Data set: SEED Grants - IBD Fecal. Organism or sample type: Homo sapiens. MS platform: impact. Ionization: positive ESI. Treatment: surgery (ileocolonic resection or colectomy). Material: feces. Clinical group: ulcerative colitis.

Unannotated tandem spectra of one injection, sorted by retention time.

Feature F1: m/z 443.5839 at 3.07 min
major (>20%) at m/z 205.1354 / 206.1196.
minor (<20%) at m/z 107.0507 / 129.1055 / 159.0955 / 201.1221 / 207.1218 / 220.1352 / 221.1401 / 223.1467 / 276.2095 / 277.1927 / 294.2191 / 425.2464.

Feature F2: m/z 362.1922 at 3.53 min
major (>20%) at m/z 249.1182.

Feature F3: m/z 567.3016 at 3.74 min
major (>20%) at m/z 564.2918 / 564.7949 / 567.2996.
minor (<20%) at m/z 89.0618 / 120.0792 / 133.0858 / 159.0894 / 177.1091 / 261.1357 / 393.2099 / 437.2363 / 565.2911.

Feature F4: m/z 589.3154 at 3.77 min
major (>20%) at m/z 586.3038 / 589.3135.
minor (<20%) at m/z 89.0592 / 133.0850 / 261.1303 / 287.1512 / 305.1533 / 349.1766 / 393.2071 / 437.2314 / 558.0201 / 564.2969 / 586.8039 / 587.3063.

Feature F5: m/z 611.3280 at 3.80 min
major (>20%) at m/z 608.3191 / 611.3243.
minor (<20%) at m/z 89.0608 / 133.0869 / 261.1302 / 305.1539 / 349.1896 / 393.2127 / 437.2331 / 481.2643 / 586.8062 / 608.8185 / 609.3189 / 609.8109.

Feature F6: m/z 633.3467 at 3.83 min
major (>20%) at m/z 630.3293 / 630.8323 / 633.3380.
minor (<20%) at m/z 89.0601 / 133.0862 / 261.1342 / 343.1671 / 349.1833 / 393.2108 / 437.2375 / 481.2640 / 608.3189 / 631.3311 / 631.8311.

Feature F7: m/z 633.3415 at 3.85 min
major (>20%) at m/z 630.3311 / 633.3398.
minor (<20%) at m/z 89.0633 / 133.0879 / 261.1323 / 305.1577 / 333.0625 / 393.2144 / 437.2361 / 481.2612 / 525.2913 / 630.8302 / 631.3301 / 631.8400.

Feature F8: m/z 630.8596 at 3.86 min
major (>20%) at m/z 89.0605 / 133.0865 / 155.0725 / 177.1152 / 287.1459 / 311.0826 / 343.1590 / 393.2134 / 437.2414 / 481.2689.
minor (<20%) at m/z 87.0470 / 111.0476 / 239.1517 / 569.3232.

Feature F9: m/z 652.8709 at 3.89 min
major (>20%) at m/z 89.0601 / 133.0862 / 134.0914 / 166.0893 / 177.1116 / 195.1232 / 261.1322 / 306.1594 / 349.1867 / 393.2027 / 437.2361 / 481.2643 / 525.2899 / 630.3294.

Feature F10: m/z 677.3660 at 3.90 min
major (>20%) at m/z 674.3561 / 674.8563 / 677.3636.
minor (<20%) at m/z 89.0608 / 133.0883 / 177.1119 / 261.1311 / 305.1597 / 349.1836 / 393.2117 / 437.2391 / 481.2610 / 675.3593 / 675.8569.

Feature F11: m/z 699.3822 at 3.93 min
major (>20%) at m/z 696.3677 / 699.3769.
minor (<20%) at m/z 89.0599 / 133.0859 / 177.1155 / 305.1593 / 349.1851 / 393.2132 / 437.2333 / 481.2671 / 525.2927 / 696.8702 / 697.3727 / 697.8665.

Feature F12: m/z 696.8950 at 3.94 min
major (>20%) at m/z 89.0608 / 133.0869 / 177.1120 / 217.1310 / 261.1307 / 305.1555 / 349.1870 / 375.2104 / 393.2046 / 437.2403 / 481.2699 / 525.2910.
minor (<20%) at m/z 243.1257 / 287.1512.

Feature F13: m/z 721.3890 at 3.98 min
major (>20%) at m/z 718.3809 / 718.8821 / 721.3902.
minor (<20%) at m/z 89.0609 / 133.0852 / 144.0776 / 349.1862 / 393.2112 / 437.2362 / 481.2653 / 525.2939 / 569.3181 / 719.3831 / 719.8832.

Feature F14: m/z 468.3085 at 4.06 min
major (>20%) at m/z 110.0716 / 156.0783 / 422.3017 / 468.3056.
minor (<20%) at m/z 111.0585 / 157.0837 / 180.1042 / 199.1737 / 277.2203 / 297.1656 / 342.1573 / 345.1451 / 423.3034 / 424.3137.

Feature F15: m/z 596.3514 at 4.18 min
major (>20%) at m/z 343.1670 / 344.1734 / 345.1773 / 593.3315.
minor (<20%) at m/z 346.1829 / 468.2502 / 469.2578 / 470.2654 / 471.2704 / 594.3346 / 596.3524.

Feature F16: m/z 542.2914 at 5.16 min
major (>20%) at m/z 162.1134.
minor (<20%) at m/z 163.1167 / 339.1757 / 381.1842 / 483.2177 / 484.2216.

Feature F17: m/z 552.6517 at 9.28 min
major (>20%) at m/z 550.6303.
minor (<20%) at m/z 298.3457.

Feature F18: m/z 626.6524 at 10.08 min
major (>20%) at m/z 623.0325 / 624.0344.
minor (<20%) at m/z 190.9031 / 394.9709 / 416.9763 / 477.9976 / 478.9922 / 540.0103 / 541.0098 / 542.0074 / 559.0144 / 560.0217 / 622.0350 / 625.0303.

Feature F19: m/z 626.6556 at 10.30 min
major (>20%) at m/z 623.0309 / 624.0353.
minor (<20%) at m/z 190.9020 / 475.9867 / 477.0018 / 477.9949 / 478.9904 / 540.0054 / 541.0073 / 542.0080 / 559.0177 / 560.0255 / 622.0276 / 625.0372.
